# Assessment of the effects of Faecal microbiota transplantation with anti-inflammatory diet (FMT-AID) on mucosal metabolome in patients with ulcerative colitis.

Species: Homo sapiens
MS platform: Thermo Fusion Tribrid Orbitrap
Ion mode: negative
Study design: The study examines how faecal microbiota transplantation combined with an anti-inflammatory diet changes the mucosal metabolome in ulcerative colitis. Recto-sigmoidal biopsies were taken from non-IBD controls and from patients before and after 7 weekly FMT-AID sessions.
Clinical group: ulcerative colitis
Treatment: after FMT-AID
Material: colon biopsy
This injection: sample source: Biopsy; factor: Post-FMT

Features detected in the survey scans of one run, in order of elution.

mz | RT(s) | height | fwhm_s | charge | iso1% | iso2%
738.5101 | 603 | 8.8e4 | 59 | 1 | 52 | -
453.3344 | 603 | 7.7e4 | 5 | - | - | -
325.2385 | 603 | 4.8e4 | 20 | - | - | -
380.2814 | 603 | 4.7e4 | 7 | - | - | -
337.2391 | 603 | 4.0e4 | 21 | - | - | -
392.2297 | 603 | 3.9e4 | 160 | - | - | -
383.1772 | 603 | 3.6e4 | 9 | - | - | -
415.2085 | 603 | 3.0e4 | 9 | - | - | -
424.1570 | 603 | 2.5e4 | 11 | - | - | -
307.1921 | 603 | 2.4e4 | 12 | - | - | -
466.1674 | 603 | 2.1e4 | 7 | - | - | -
182.0459 | 603 | 1.6e4 | 19 | - | - | -
291.1967 | 603 | 1.6e4 | 14 | - | - | -
491.2774 | 604 | 1.7e5 | 5 | - | - | -
264.0882 | 604 | 1.6e5 | 7 | - | - | -
255.1969 | 604 | 1.2e5 | 11 | - | - | -
239.1655 | 604 | 7.1e4 | 7 | - | - | -
852.5784 | 604 | 6.5e4 | 47 | 1 | 50 | -
347.2209 | 604 | 6.1e4 | 13 | - | - | -
427.1648 | 604 | 5.8e4 | 13 | - | - | -
229.1812 | 604 | 5.7e4 | 9 | - | - | -
342.2478 | 604 | 4.2e4 | 45 | - | - | -
353.2011 | 604 | 4.1e4 | 136 | - | - | -
295.1919 | 604 | 2.5e4 | 27 | - | - | -
429.1601 | 604 | 2.5e4 | 11 | - | - | -
650.4994 | 604 | 2.3e4 | 38 | - | - | -
815.5555 | 604 | 2.2e4 | 31 | - | - | -
555.2740 | 604 | 2.1e4 | 41 | - | - | -
159.0662 | 604 | 1.6e4 | 74 | - | - | -
598.3097 | 604 | 1.6e4 | 36 | - | - | -
610.5434 | 604 | 1.5e4 | 19 | - | - | -
355.1958 | 604 | 1.5e4 | 36 | - | - | -
714.5100 | 606 | 2.1e5 | 61 | 1 | 40 | -
393.1726 | 606 | 1.6e5 | 57 | - | - | -
271.1919 | 606 | 1.3e5 | 7 | - | - | -
619.2904 | 606 | 1.0e5 | 77 | - | - | -
417.2420 | 606 | 9.7e4 | 143 | 1 | 24 | -
830.5917 | 606 | 8.3e4 | 47 | - | - | -
824.5471 | 606 | 6.4e4 | 45 | 1 | 51 | -
402.3597 | 606 | 4.7e4 | 7 | - | - | -
323.1693 | 606 | 4.4e4 | 54 | - | - | -
322.1666 | 606 | 4.2e4 | 11 | - | - | -
733.5523 | 606 | 3.8e4 | 58 | 1 | 46 | -
268.1711 | 606 | 3.6e4 | 11 | - | - | -
477.3229 | 606 | 3.3e4 | 9 | - | - | -
452.3158 | 606 | 3.2e4 | 7 | - | - | -
810.5682 | 606 | 3.1e4 | 36 | - | - | -
408.1619 | 606 | 3.0e4 | 12 | - | - | -
365.2705 | 606 | 2.7e4 | 7 | - | - | -
325.1733 | 606 | 2.6e4 | 39 | - | - | -
666.4634 | 606 | 2.6e4 | 38 | - | - | -
489.2616 | 606 | 2.4e4 | 9 | - | - | -
816.7472 | 606 | 2.1e4 | 12 | - | - | -
419.2577 | 606 | 2.1e4 | 132 | - | - | -
776.5475 | 606 | 1.9e4 | 40 | - | - | -
484.2771 | 606 | 1.9e4 | 114 | - | - | -
265.0834 | 608 | 1.6e5 | 7 | - | - | -
645.3410 | 608 | 1.3e5 | 5 | - | - | -
257.2126 | 608 | 1.1e5 | 10 | - | - | -
247.1706 | 608 | 8.9e4 | 12 | - | - | -
571.2903 | 608 | 8.9e4 | 77 | - | - | -
389.2377 | 608 | 7.9e4 | 14 | - | - | -
566.3479 | 608 | 6.7e4 | 23 | - | - | -
786.5676 | 608 | 5.6e4 | 50 | - | - | -
800.5471 | 608 | 5.6e4 | 43 | 1 | 42 | -
347.1999 | 608 | 3.8e4 | 9 | - | - | -
291.2335 | 608 | 3.6e4 | 10 | - | - | -
341.1799 | 608 | 3.4e4 | 169 | - | - | -
803.5663 | 608 | 3.2e4 | 52 | - | - | -
595.2906 | 608 | 2.6e4 | 84 | - | - | -
774.5309 | 608 | 2.4e4 | 35 | - | - | -
370.2792 | 608 | 1.7e4 | 35 | - | - | -
113.0243 | 608 | 1.6e4 | 30 | - | - | -
267.1970 | 610 | 1.0e5 | 9 | - | - | -
377.2107 | 610 | 3.5e4 | 9 | - | - | -
388.1563 | 610 | 3.2e4 | 9 | - | - | -
414.3235 | 610 | 3.1e4 | 15 | - | - | -
662.3671 | 610 | 2.9e4 | 9 | - | - | -
221.1549 | 611 | 2.3e5 | 7 | - | - | -
315.1970 | 611 | 2.0e5 | 12 | 1 | 18 | -
357.2806 | 611 | 5.8e4 | 15 | - | - | -
239.0676 | 611 | 4.5e4 | 12 | - | - | -
361.2004 | 611 | 3.0e4 | 7 | - | - | -
462.3001 | 611 | 2.7e4 | 14 | - | - | -
450.2721 | 611 | 1.2e4 | 22 | - | - | -
441.2503 | 613 | 1.1e5 | 16 | 1 | 27 | -
483.2739 | 613 | 7.3e4 | 143 | - | - | -
546.2829 | 613 | 3.8e4 | 39 | - | - | -
476.3154 | 613 | 3.7e4 | 10 | - | - | -
516.2954 | 613 | 2.8e4 | 10 | - | - | -
567.3509 | 613 | 2.1e4 | 22 | - | - | -
417.2299 | 613 | 1.9e4 | 13 | - | - | -
511.3054 | 613 | 1.9e4 | 112 | - | - | -
148.9187 | 613 | 1.8e4 | 32 | - | - | -
406.2356 | 615 | 1.4e5 | 7 | - | - | -
787.5711 | 615 | 2.5e4 | 65 | - | - | -
383.2424 | 615 | 2.0e4 | 10 | - | - | -
644.3947 | 615 | 1.9e4 | 7 | - | - | -
447.1446 | 615 | 1.9e4 | 36 | - | - | -
123.0087 | 615 | 1.2e4 | 19 | - | - | -
511.2926 | 615 | 1.2e4 | 10 | - | - | -
276.1973 | 617 | 1.0e5 | 7 | - | - | -
305.2127 | 617 | 7.3e4 | 10 | - | - | -
802.5629 | 617 | 7.1e4 | 49 | - | - | -
574.3139 | 617 | 4.1e4 | 10 | - | - | -
397.2275 | 617 | 2.7e4 | 141 | - | - | -
311.1606 | 617 | 2.3e4 | 64 | - | - | -
601.5073 | 617 | 2.1e4 | 35 | - | - | -
173.9262 | 617 | 1.7e4 | 29 | - | - | -
131.0713 | 617 | 1.7e4 | 76 | - | - | -
339.2542 | 617 | 1.6e4 | 20 | - | - | -
737.5382 | 617 | 1.5e4 | 35 | - | - | -
329.2701 | 617 | 1.4e4 | 12 | - | - | -
243.0336 | 617 | 1.3e4 | 20 | - | - | -
179.0560 | 617 | 1.3e4 | 15 | - | - | -
565.3354 | 617 | 1.3e4 | 17 | - | - | -
165.0408 | 618 | 1.7e5 | 7 | - | - | -
574.4795 | 618 | 1.3e5 | 52 | 1 | 37 | -
285.2075 | 618 | 1.0e5 | 10 | 1 | 15 | -
337.2004 | 618 | 5.0e4 | 6 | - | - | -
544.4516 | 618 | 3.2e4 | 44 | 1 | 42 | -
394.1759 | 618 | 3.1e4 | 77 | - | - | -
325.1727 | 618 | 2.8e4 | 26 | - | - | -
621.5228 | 618 | 2.7e4 | 55 | - | - | -
776.6026 | 618 | 2.0e4 | 45 | - | - | -
367.1590 | 618 | 1.6e4 | 7 | - | - | -
145.0505 | 618 | 1.5e4 | 17 | - | - | -
480.3009 | 618 | 1.5e4 | 12 | - | - | -
592.2670 | 618 | 1.4e4 | 24 | - | - | -
621.3079 | 618 | 1.3e4 | 17 | - | - | -
391.2264 | 620 | 1.9e5 | 150 | - | - | -
529.2819 | 620 | 1.8e5 | 5 | - | - | -
241.1811 | 620 | 1.2e5 | 8 | - | - | -
253.0833 | 620 | 9.7e4 | 20 | - | - | -
831.5979 | 620 | 3.6e4 | 47 | - | - | -
640.4265 | 620 | 3.6e4 | 34 | - | - | -
401.2705 | 620 | 3.4e4 | 6 | - | - | -
626.5378 | 620 | 3.0e4 | 33 | - | - | -
129.9363 | 620 | 1.8e4 | 31 | - | - | -
157.0118 | 620 | 1.7e4 | 38 | - | - | -
536.5057 | 620 | 1.5e4 | 26 | - | - | -
826.5612 | 620 | 1.4e4 | 27 | - | - | -
612.5225 | 620 | 1.1e4 | 10 | - | - | -
840.5791 | 620 | 1.1e4 | 12 | - | - | -
400.3077 | 622 | 2.7e4 | 8 | - | - | -
369.2289 | 622 | 2.5e4 | 17 | - | - | -
572.2932 | 622 | 2.5e4 | 92 | - | - | -
337.1337 | 622 | 2.4e4 | 13 | - | - | -
112.9873 | 622 | 1.9e4 | 69 | - | - | -
818.5492 | 622 | 1.5e4 | 27 | - | - | -
471.3369 | 623 | 1.2e5 | 5 | - | - | -
431.2035 | 623 | 9.6e4 | 7 | - | - | -
339.2152 | 623 | 8.3e4 | 10 | - | - | -
305.1894 | 623 | 3.9e4 | 10 | - | - | -
532.3420 | 623 | 3.2e4 | 8 | - | - | -
116.9301 | 623 | 3.0e4 | 10 | - | - | -
600.3250 | 623 | 2.3e4 | 75 | - | - | -
130.9464 | 623 | 1.7e4 | 10 | - | - | -
407.2030 | 623 | 1.4e4 | 8 | - | - | -
331.2050 | 625 | 1.0e5 | 7 | - | - | -
405.2058 | 625 | 2.6e4 | 7 | - | - | -
641.4294 | 625 | 1.4e4 | 25 | - | - | -
132.8678 | 625 | 1.4e4 | 20 | - | - | -
301.2176 | 626 | 1.1e5 | 7 | - | - | -
856.7423 | 626 | 4.6e4 | 7 | - | - | -
319.2172 | 626 | 4.1e4 | 7 | - | - | -
325.1730 | 626 | 3.0e4 | 12 | - | - | -
866.7631 | 626 | 2.4e4 | 9 | - | - | -
906.6184 | 626 | 2.1e4 | 20 | - | - | -
359.1482 | 626 | 1.7e4 | 10 | - | - | -
477.1799 | 626 | 1.5e4 | 7 | - | - | -
341.2701 | 626 | 1.5e4 | 24 | - | - | -
227.1291 | 626 | 1.1e4 | 15 | - | - | -
502.2950 | 628 | 1.4e5 | 22 | - | - | -
397.2368 | 628 | 7.7e4 | 10 | - | - | -
429.1746 | 628 | 6.4e4 | 10 | - | - | -
355.2052 | 628 | 5.0e4 | 7 | - | - | -
775.5993 | 628 | 4.5e4 | 70 | - | - | -
474.2636 | 630 | 1.3e5 | 10 | 1 | 25 | -
311.2229 | 630 | 9.3e4 | 10 | - | - | -
743.4143 | 630 | 8.8e4 | 7 | - | - | -
567.3817 | 630 | 8.7e4 | 7 | - | - | -
566.2512 | 630 | 5.4e4 | 7 | - | - | -
494.3263 | 630 | 4.1e4 | 10 | - | - | -
112.0516 | 630 | 3.8e4 | 155 | - | - | -
763.5635 | 630 | 1.9e4 | 25 | - | - | -
453.2821 | 630 | 1.2e4 | 10 | - | - | -
243.1968 | 632 | 9.1e4 | 9 | - | - | -
265.1575 | 632 | 8.9e4 | 130 | - | - | -
283.2282 | 632 | 8.3e4 | 10 | - | - | -
424.2479 | 632 | 6.5e4 | 9 | - | - | -
653.3459 | 632 | 4.9e4 | 10 | - | - | -
600.5221 | 632 | 3.4e4 | 48 | - | - | -
812.5472 | 632 | 2.7e4 | 24 | - | - | -
102.9334 | 632 | 1.9e4 | 36 | - | - | -
768.5334 | 632 | 1.3e4 | 20 | - | - | -
554.4802 | 633 | 1.6e5 | 36 | 1 | 35 | -
355.3223 | 633 | 1.4e5 | 10 | 1 | 22 | -
323.1720 | 633 | 1.2e5 | 7 | - | - | -
748.5316 | 633 | 1.1e5 | 69 | 1 | 52 | -
562.3162 | 633 | 9.6e4 | 9 | - | - | -
293.1799 | 633 | 9.2e4 | 112 | - | - | -
315.1968 | 633 | 8.6e4 | 9 | - | - | -
540.3320 | 633 | 6.7e4 | 24 | 1 | 30 | -
760.5602 | 633 | 6.6e4 | 22 | 1 | 47 | 44
518.2509 | 633 | 2.4e4 | 9 | - | - | -
481.3543 | 633 | 2.2e4 | 16 | - | - | -
461.1601 | 633 | 1.9e4 | 36 | - | - | -
557.2901 | 633 | 1.4e4 | 36 | - | - | -
594.2829 | 633 | 1.3e4 | 10 | - | - | -
746.5151 | 635 | 1.8e5 | 64 | 1 | 50 | -
285.2439 | 635 | 1.1e5 | 12 | 1 | 17 | -
790.5625 | 635 | 1.1e5 | 31 | 1 | 46 | 14
301.1664 | 635 | 8.4e4 | 7 | - | - | -
377.2736 | 635 | 8.0e4 | 71 | - | - | -
599.3218 | 635 | 7.6e4 | 79 | - | - | -
816.5783 | 635 | 6.6e4 | 41 | 1 | 50 | -
383.3174 | 635 | 6.5e4 | 19 | 1 | 21 | -
365.2315 | 635 | 5.3e4 | 9 | - | - | -
745.5519 | 635 | 5.0e4 | 14 | 1 | 46 | -
372.3126 | 635 | 4.9e4 | 9 | - | - | -
788.5834 | 635 | 4.3e4 | 25 | 1 | 40 | -
744.5654 | 635 | 4.2e4 | 26 | - | - | -
788.5467 | 635 | 3.9e4 | 19 | 1 | 50 | -
353.3067 | 635 | 3.5e4 | 10 | - | - | -
328.9041 | 635 | 2.4e4 | 40 | - | - | -
89.3975 | 635 | 2.3e4 | 10 | - | - | -
384.9361 | 635 | 2.1e4 | 25 | - | - | -
148.9390 | 635 | 1.9e4 | 34 | - | - | -
846.5503 | 635 | 1.8e4 | 32 | - | - | -
872.5655 | 635 | 1.6e4 | 12 | - | - | -
763.5979 | 635 | 1.3e4 | 9 | - | - | -
416.3390 | 637 | 7.6e4 | 7 | - | - | -
423.2527 | 637 | 3.2e4 | 137 | - | - | -
794.5492 | 637 | 2.5e4 | 24 | - | - | -
226.9661 | 637 | 1.9e4 | 36 | - | - | -
546.3942 | 639 | 9.9e4 | 19 | 1 | 33 | -
475.3076 | 639 | 7.4e4 | 9 | 1 | 30 | -
429.3018 | 639 | 4.1e4 | 7 | - | - | -
480.3008 | 639 | 1.8e4 | 17 | - | - | -
294.1836 | 639 | 1.6e4 | 31 | - | - | -
146.9385 | 639 | 1.4e4 | 31 | - | - | -
532.3031 | 640 | 2.1e5 | 7 | 1 | 26 | -
305.1764 | 640 | 2.1e5 | 14 | 1 | 16 | -
418.3103 | 640 | 1.1e5 | 12 | 1 | 23 | 33
564.2415 | 640 | 7.4e4 | 9 | 1 | 36 | -
373.2368 | 640 | 6.9e4 | 10 | - | - | -
428.3389 | 640 | 4.9e4 | 12 | - | - | -
445.3291 | 640 | 4.1e4 | 12 | - | - | -
503.2661 | 640 | 3.2e4 | 66 | - | - | -
264.8370 | 640 | 2.5e4 | 8 | - | - | -
453.1800 | 640 | 1.8e4 | 8 | - | - | -
724.5304 | 640 | 1.7e4 | 20 | - | - | -
568.4960 | 642 | 1.8e5 | 26 | 1 | 31 | -
405.1747 | 642 | 1.2e5 | 10 | 1 | 18 | -
333.1844 | 642 | 8.6e4 | 8 | - | - | -
403.1645 | 642 | 8.2e4 | 12 | 1 | 23 | 36
608.5274 | 642 | 6.4e4 | 33 | 1 | 39 | -
496.3424 | 642 | 5.9e4 | 10 | - | - | -
571.4706 | 642 | 5.9e4 | 46 | - | - | -
395.2448 | 642 | 5.5e4 | 7 | - | - | -
656.3199 | 642 | 4.0e4 | 5 | - | - | -
558.4673 | 642 | 3.8e4 | 32 | 1 | 44 | -
667.4451 | 642 | 3.1e4 | 32 | - | - | -
325.1727 | 642 | 2.9e4 | 10 | - | - | -
400.1569 | 642 | 2.9e4 | 8 | - | - | -
100.9348 | 642 | 2.7e4 | 29 | - | - | -
385.1919 | 642 | 2.4e4 | 7 | - | - | -
383.3539 | 642 | 1.7e4 | 78 | - | - | -
368.2635 | 642 | 1.4e4 | 9 | - | - | -
301.2389 | 644 | 1.1e5 | 10 | - | - | -
447.3338 | 644 | 9.0e4 | 10 | - | - | -
239.0600 | 644 | 8.9e4 | 7 | - | - | -
500.2578 | 644 | 8.2e4 | 7 | - | - | -
323.2209 | 644 | 7.7e4 | 12 | - | - | -
500.2622 | 644 | 6.8e4 | 7 | - | - | -
442.1674 | 644 | 6.5e4 | 10 | - | - | -
594.3971 | 644 | 4.5e4 | 7 | - | - | -
277.1449 | 644 | 4.1e4 | 15 | - | - | -
365.3431 | 644 | 3.8e4 | 29 | - | - | -
391.2088 | 644 | 3.6e4 | 10 | - | - | -
585.4867 | 644 | 3.0e4 | 32 | - | - | -
353.1647 | 644 | 2.9e4 | 7 | - | - | -
199.0976 | 644 | 1.3e4 | 12 | - | - | -
283.1920 | 644 | 1.2e4 | 14 | - | - | -
544.2673 | 646 | 1.6e5 | 8 | 1 | 21 | -
600.2050 | 646 | 9.7e4 | 12 | 1 | 41 | -
597.4862 | 646 | 5.8e4 | 29 | - | - | -
576.2049 | 646 | 5.5e4 | 7 | - | - | -
494.3266 | 646 | 5.3e4 | 10 | - | - | -
636.2545 | 646 | 3.7e4 | 7 | - | - | -
654.4423 | 646 | 3.4e4 | 38 | 1 | 54 | -
429.1748 | 646 | 3.3e4 | 8 | - | - | -
558.2386 | 646 | 3.0e4 | 7 | - | - | -
285.2592 | 646 | 2.7e4 | 7 | - | - | -
287.2233 | 646 | 2.6e4 | 14 | - | - | -
363.2548 | 646 | 2.6e4 | 14 | - | - | -
378.2773 | 646 | 1.6e4 | 48 | - | - | -
337.2394 | 646 | 1.4e4 | 8 | - | - | -
297.1615 | 646 | 1.3e4 | 8 | - | - | -
526.3161 | 647 | 2.1e5 | 8 | 1 | 24 | -
420.2515 | 647 | 1.9e5 | 8 | - | - | -
436.3441 | 647 | 1.7e5 | 8 | - | - | -
293.1764 | 647 | 1.2e5 | 8 | 1 | 16 | -
438.2635 | 647 | 1.1e5 | 10 | - | - | -
333.2804 | 647 | 1.1e5 | 14 | 1 | 21 | -
243.1969 | 647 | 8.7e4 | 12 | - | - | -
570.4673 | 647 | 8.5e4 | 27 | - | - | -
666.4421 | 647 | 6.5e4 | 29 | - | - | -
397.2369 | 647 | 6.2e4 | 10 | - | - | -
244.0618 | 647 | 5.0e4 | 77 | - | - | -
532.3421 | 647 | 3.0e4 | 8 | - | - | -
491.3602 | 647 | 2.6e4 | 63 | - | - | -
165.0193 | 647 | 1.7e4 | 51 | - | - | -
435.2888 | 647 | 1.7e4 | 107 | - | - | -
123.0087 | 647 | 1.5e4 | 44 | - | - | -
135.0310 | 647 | 1.5e4 | 10 | - | - | -
311.2595 | 647 | 1.4e4 | 10 | - | - | -
169.0870 | 647 | 1.4e4 | 27 | - | - | -
266.1610 | 647 | 1.3e4 | 20 | - | - | -
461.3287 | 647 | 1.2e4 | 15 | - | - | -
747.4013 | 649 | 1.5e5 | 7 | 1 | 42 | -
313.2388 | 649 | 7.7e4 | 10 | - | - | -
489.2619 | 649 | 7.5e4 | 5 | - | - | -
554.3841 | 649 | 5.2e4 | 7 | - | - | -
774.4203 | 649 | 4.7e4 | 7 | - | - | -
115.9235 | 649 | 3.0e4 | 31 | - | - | -
581.5267 | 649 | 1.9e4 | 22 | - | - | -
333.2207 | 650 | 2.0e5 | 9 | 1 | 19 | 27
632.3197 | 650 | 7.9e4 | 9 | - | - | -
554.3032 | 650 | 5.2e4 | 10 | - | - | -
351.1869 | 650 | 3.0e4 | 10 | - | - | -
504.3108 | 650 | 2.6e4 | 7 | - | - | -
369.3016 | 650 | 2.1e4 | 26 | - | - | -
353.1844 | 650 | 1.8e4 | 8 | - | - | -
257.1397 | 650 | 1.6e4 | 44 | - | - | -
207.0511 | 650 | 1.3e4 | 22 | - | - | -
367.2473 | 652 | 9.9e4 | 10 | 1 | 20 | -
528.2748 | 652 | 6.4e4 | 7 | - | - | -
709.4088 | 652 | 6.0e4 | 7 | - | - | -
727.4193 | 652 | 2.8e4 | 7 | - | - | -
451.2839 | 652 | 2.6e4 | 139 | - | - | -
470.1987 | 652 | 2.6e4 | 10 | - | - | -
335.2365 | 652 | 2.4e4 | 7 | - | - | -
428.1881 | 652 | 2.1e4 | 14 | - | - | -
443.2271 | 652 | 2.0e4 | 26 | - | - | -
522.3945 | 652 | 2.0e4 | 10 | - | - | -
130.9463 | 652 | 1.8e4 | 25 | - | - | -
382.1823 | 652 | 1.6e4 | 7 | - | - | -
146.9385 | 652 | 1.6e4 | 22 | - | - | -
412.1931 | 652 | 1.4e4 | 9 | - | - | -
242.1764 | 652 | 1.3e4 | 19 | - | - | -
329.2700 | 654 | 1.0e5 | 12 | 1 | 20 | -
351.2523 | 654 | 8.4e4 | 14 | 1 | 19 | -
594.2828 | 654 | 5.5e4 | 7 | - | - | -
115.9228 | 654 | 4.2e4 | 46 | - | - | -
567.5373 | 654 | 3.5e4 | 9 | - | - | -
321.2205 | 654 | 3.0e4 | 116 | - | - | -
650.4597 | 654 | 2.8e4 | 9 | - | - | -
419.2398 | 654 | 2.0e4 | 9 | - | - | -
553.5057 | 654 | 1.7e4 | 12 | - | - | -
195.1391 | 654 | 1.7e4 | 24 | - | - | -
277.1233 | 654 | 1.5e4 | 17 | - | - | -
144.0665 | 654 | 1.3e4 | 14 | - | - | -
528.3108 | 656 | 1.9e5 | 20 | 1 | 32 | -
552.3321 | 656 | 7.2e4 | 9 | - | - | -
822.7946 | 656 | 6.6e4 | 12 | 1 | 57 | -
421.2275 | 656 | 5.4e4 | 111 | - | - | -
431.1958 | 656 | 4.7e4 | 14 | - | - | -
319.1919 | 656 | 3.2e4 | 20 | - | - | -
258.0775 | 656 | 3.1e4 | 79 | - | - | -
399.1852 | 656 | 2.6e4 | 12 | - | - | -
311.1792 | 656 | 2.6e4 | 7 | - | - | -
359.0350 | 656 | 2.4e4 | 135 | - | - | -
572.4643 | 656 | 2.2e4 | 29 | - | - | -
433.1913 | 656 | 2.0e4 | 7 | - | - | -
402.1642 | 656 | 1.8e4 | 9 | - | - | -
333.2567 | 656 | 1.4e4 | 56 | - | - | -
312.9930 | 656 | 1.4e4 | 15 | - | - | -
162.0196 | 656 | 1.3e4 | 66 | - | - | -
142.0509 | 656 | 1.1e4 | 34 | - | - | -
365.2703 | 657 | 1.3e5 | 7 | - | - | -
464.2792 | 657 | 8.4e4 | 9 | - | - | -
617.4186 | 657 | 5.5e4 | 9 | 1 | 42 | -
598.5077 | 657 | 3.4e4 | 19 | - | - | -
381.1960 | 657 | 3.1e4 | 14 | - | - | -
337.2062 | 657 | 2.0e4 | 107 | - | - | -
625.5178 | 657 | 1.9e4 | 32 | - | - | -
355.1954 | 657 | 1.7e4 | 73 | - | - | -
182.0458 | 657 | 1.5e4 | 103 | - | - | -
135.0308 | 657 | 1.3e4 | 15 | - | - | -
81.2959 | 657 | 1.1e4 | 32 | - | - | -
275.1691 | 659 | 6.7e4 | 144 | - | - | -
309.1752 | 659 | 5.8e4 | 121 | - | - | -
588.4777 | 659 | 4.6e4 | 34 | 1 | 40 | -
552.5009 | 659 | 4.6e4 | 25 | - | - | -
434.2686 | 659 | 3.8e4 | 8 | - | - | -
337.1850 | 659 | 3.5e4 | 128 | - | - | -
481.3543 | 659 | 3.1e4 | 12 | - | - | -
463.3439 | 659 | 2.9e4 | 22 | - | - | -
